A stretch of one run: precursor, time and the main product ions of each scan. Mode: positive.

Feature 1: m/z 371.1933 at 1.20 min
S (above 30% of base peak) at m/z 371.192.
M (5-30%) at m/z 90.977 338.165 332.956 207.124 275.204 85.949 153.916.
W (below 5%) at m/z 87.122 76.040.

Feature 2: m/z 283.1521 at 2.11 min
S (above 30% of base peak) at m/z 283.153.
M (5-30%) at m/z 70.065 266.138 266.150 89.060 133.086 249.160 264.135 237.160 121.065.

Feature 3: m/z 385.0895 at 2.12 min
S (above 30% of base peak) at m/z 385.090.
M (5-30%) at m/z 70.065 211.144 84.081 86.097 91.888 72.081 136.076 207.113 313.715.

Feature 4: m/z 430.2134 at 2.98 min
S (above 30% of base peak) at m/z 207.113 430.213.
M (5-30%) at m/z 208.116.
W (below 5%) at m/z 110.060 137.060 86.096.

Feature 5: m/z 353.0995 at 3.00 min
S (above 30% of base peak) at m/z 353.099.
W (below 5%) at m/z 126.092 291.170 309.181 86.096 147.044 83.086 95.049 180.102 194.081.

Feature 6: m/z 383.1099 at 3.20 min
S (above 30% of base peak) at m/z 383.110.
W (below 5%) at m/z 81.034 95.049 231.065 353.982 119.086 55.055 70.065 221.080 295.734.

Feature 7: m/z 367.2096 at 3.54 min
S (above 30% of base peak) at m/z 367.209.
M (5-30%) at m/z 99.044 349.199.
W (below 5%) at m/z 222.112 91.888 194.118 109.065 145.102 93.070 95.049.

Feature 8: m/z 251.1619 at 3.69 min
S (above 30% of base peak) at m/z 251.162.
M (5-30%) at m/z 91.888 95.085.
W (below 5%) at m/z 182.050 233.164 119.086 125.097 133.101 93.070 81.070.

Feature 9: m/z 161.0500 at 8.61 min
S (above 30% of base peak) at m/z 138.034.
M (5-30%) at m/z 139.982 84.960 113.964 161.050 128.951 140.030 132.970 131.975 72.937.

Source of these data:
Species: Homo sapiens
Mass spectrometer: Q Exactive
Clinical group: schizophrenia
Method: positive mode, Q Exactive
Material: stool
Study: Schizophrenia and aging study
Keywords: Metabolomics, Stool, LC/MS
MassIVE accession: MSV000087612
